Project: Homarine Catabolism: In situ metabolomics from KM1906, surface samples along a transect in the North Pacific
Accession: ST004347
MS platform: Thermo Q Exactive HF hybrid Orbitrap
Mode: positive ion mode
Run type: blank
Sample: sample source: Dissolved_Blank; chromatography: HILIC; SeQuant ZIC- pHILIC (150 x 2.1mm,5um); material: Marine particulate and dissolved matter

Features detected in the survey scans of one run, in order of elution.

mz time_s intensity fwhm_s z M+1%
357.099 349 3.1e4 60 - -
324.217 349 2.8e4 10 - -
203.045 349 2.6e4 12 - -
127.075 349 2.3e4 15 - -
493.328 349 2.1e4 34 - -
114.105 349 2.1e4 23 - -
338.056 349 1.8e4 7 - -
111.081 349 1.7e4 5 - -
231.159 349 1.5e4 7 - -
274.274 350 7.7e4 283 - -
290.269 350 5.4e4 123 - -
339.088 350 3.2e4 12 - -
286.212 350 2.9e4 90 - -
227.317 350 2.3e4 9 - -
198.128 350 2.3e4 67 - -
224.071 350 2.2e4 17 - -
114.066 350 2.0e4 12 - -
98.060 350 1.9e4 72 - -
398.374 350 3.5e4 24 - -
274.122 350 2.8e4 14 - -
128.107 350 2.8e4 12 - -
167.045 350 2.4e4 14 - -
239.128 350 2.3e4 86 - -
230.045 350 2.0e4 24 - -
330.264 350 2.0e4 13 - -
218.211 350 1.7e4 15 - -
151.097 351 2.3e4 55 - -
297.041 351 1.9e4 32 - -
213.094 351 1.5e4 16 - -
416.374 352 2.3e4 19 - -
425.266 352 2.1e4 7 - -
194.997 352 2.0e4 63 - -
258.279 352 2.0e4 16 - -
106.066 352 1.7e4 17 - -
163.058 352 1.6e4 11 - -
198.185 353 3.2e4 17 - -
164.054 353 2.4e4 42 - -
400.244 353 1.7e4 7 - -
85.051 353 1.6e4 16 - -
244.264 354 2.5e4 18 - -
62.037 354 1.5e4 10 - -
164.035 354 1.5e4 17 - -
129.102 355 2.1e4 73 - -
171.102 355 1.9e4 11 - -
356.279 355 1.9e4 55 - -
211.169 355 1.6e4 8 - -
170.154 355 1.4e4 14 - -
195.027 356 5.8e4 29 - -
117.111 356 2.2e4 30 - -
143.087 356 1.9e4 6 - -
140.959 357 4.9e4 32 - -
126.055 357 3.1e4 10 - -
311.020 357 3.1e4 17 - -
108.045 357 2.7e4 56 - -
125.083 357 1.7e4 6 - -
182.118 357 1.7e4 17 - -
399.891 357 1.6e4 5 - -
160.133 357 1.5e4 20 - -
358.234 357 1.4e4 20 - -
121.072 359 2.9e4 21 - -
62.044 359 2.4e4 17 - -
132.121 359 1.6e4 12 - -
316.284 359 1.6e4 7 - -
123.055 360 2.1e4 11 - -
288.113 360 1.8e4 6 - -
198.113 360 1.4e4 20 - -
136.112 361 2.1e4 71 - -
183.102 361 1.6e4 12 - -
302.306 361 1.6e4 26 - -
146.081 361 1.5e4 7 - -
153.127 361 1.5e4 31 - -
139.075 361 1.5e4 8 - -
143.107 362 2.2e4 75 - -
104.037 362 1.9e4 17 - -
352.047 362 1.7e4 11 - -
342.107 363 3.7e4 53 - -
65.027 363 1.7e4 14 - -
460.270 363 1.5e4 13 - -
366.373 364 1.8e4 14 - -
105.070 364 1.6e4 14 - -
126.055 366 7.8e4 9 - -
236.952 366 2.4e4 21 - -
105.034 366 2.1e4 82 - -
211.097 366 1.7e4 15 - -
469.938 366 1.7e4 9 - -
153.077 367 1.6e4 58 - -
188.032 369 2.2e4 46 - -
157.097 369 1.7e4 19 - -
275.175 371 1.7e4 5 - -
68.050 372 1.9e4 46 - -
287.952 372 1.7e4 24 - -
318.300 373 1.5e4 28 - -
168.123 374 1.9e4 29 - -
179.064 375 2.1e4 64 - -
182.118 375 1.5e4 7 - -
157.122 375 1.5e4 7 - -
172.170 376 1.6e4 6 - -
111.117 376 1.5e4 17 - -
180.982 376 1.5e4 5 - -
111.067 376 3.5e4 18 - -
101.108 376 3.1e4 34 - -
136.062 376 2.9e4 18 - -
316.285 376 2.1e4 12 - -
227.201 376 2.0e4 66 - -
174.113 376 2.0e4 42 - -
261.143 376 2.0e4 17 - -
127.112 376 1.9e4 21 - -
288.253 376 1.8e4 11 - -
141.983 376 1.7e4 37 - -
447.347 376 1.7e4 20 - -
96.056 377 8.1e4 10 - -
97.040 377 7.0e4 23 - -
120.056 377 6.3e4 9 - -
85.051 377 5.9e4 10 - -
125.090 377 5.4e4 126 - -
107.061 377 5.1e4 13 - -
123.055 377 5.0e4 16 - -
69.045 377 4.3e4 25 - -
110.072 377 3.7e4 26 - -
106.066 377 3.1e4 15 - -
84.056 377 3.1e4 18 - -
127.087 377 3.0e4 73 - -
144.081 377 3.0e4 17 - -
97.051 377 3.0e4 9 - -
120.081 377 2.6e4 10 - -
186.185 377 2.5e4 65 - -
125.082 377 2.4e4 37 - -
105.070 377 2.4e4 8 - -
475.298 377 2.2e4 55 - -
122.060 377 1.9e4 48 - -
128.144 377 1.8e4 57 - -
160.023 377 1.7e4 25 - -
189.148 377 1.6e4 43 - -
275.277 377 1.6e4 20 - -
192.138 377 1.5e4 7 - -
185.154 377 1.5e4 15 - -
211.108 378 4.0e4 40 - -
142.086 378 2.0e4 35 - -
149.071 378 2.0e4 37 - -
126.078 378 1.8e4 7 - -
73.040 378 1.8e4 33 - -
134.097 378 1.7e4 19 - -
84.045 378 1.5e4 9 - -
114.067 378 1.4e4 15 - -
184.108 379 2.1e4 14 - -
183.102 379 1.8e4 43 - -
198.149 381 2.1e4 76 - -
140.082 381 1.8e4 40 - -
137.107 381 1.7e4 53 - -
161.096 382 5.8e4 231 - -
191.053 382 2.2e4 23 - -
170.154 382 2.1e4 48 - -
552.871 382 2.1e4 47 - -
101.079 382 1.7e4 48 - -
300.885 382 1.4e4 9 - -
226.053 383 3.9e4 38 - -
148.039 383 2.6e4 37 - -
313.176 383 2.4e4 82 - -
209.013 383 2.0e4 8 - -
227.314 383 1.9e4 31 - -
202.144 383 1.8e4 47 - -
213.113 383 1.7e4 36 - -
218.211 383 1.7e4 29 - -
394.353 384 1.7e4 17 - -
258.279 384 1.6e4 19 - -
227.212 384 1.6e4 37 - -
343.295 385 5.2e4 122 - -
66.035 385 2.9e4 194 - -
332.186 385 2.6e4 36 - -
256.059 385 2.1e4 7 - -
181.061 385 2.0e4 39 - -
162.066 385 1.8e4 10 - -
132.121 385 1.7e4 27 - -
164.971 385 1.6e4 15 - -
179.082 386 3.0e4 26 - -
141.066 386 2.6e4 23 - -
338.056 386 2.0e4 43 - -
131.163 386 1.9e4 44 - -
181.014 386 1.9e4 55 - -
215.045 386 1.7e4 42 - -
198.113 386 1.5e4 12 - -
146.081 386 1.5e4 7 - -
166.975 386 1.5e4 7 - -
358.234 387 1.7e4 9 - -
304.284 387 1.6e4 7 - -
157.097 388 1.7e4 7 - -
209.154 388 1.5e4 12 - -
137.046 389 2.8e4 32 - -
186.149 389 2.2e4 46 - -
382.130 389 2.0e4 32 - -
228.123 389 1.8e4 39 - -
182.118 389 1.6e4 19 - -
188.092 389 1.6e4 16 - -
84.081 389 1.9e4 84 - -
230.065 390 1.8e4 25 - -
262.144 391 2.3e4 54 - -
432.238 391 1.6e4 22 - -
663.453 392 1.9e4 7 - -
445.165 392 1.9e4 11 - -
469.938 394 2.4e4 6 - -
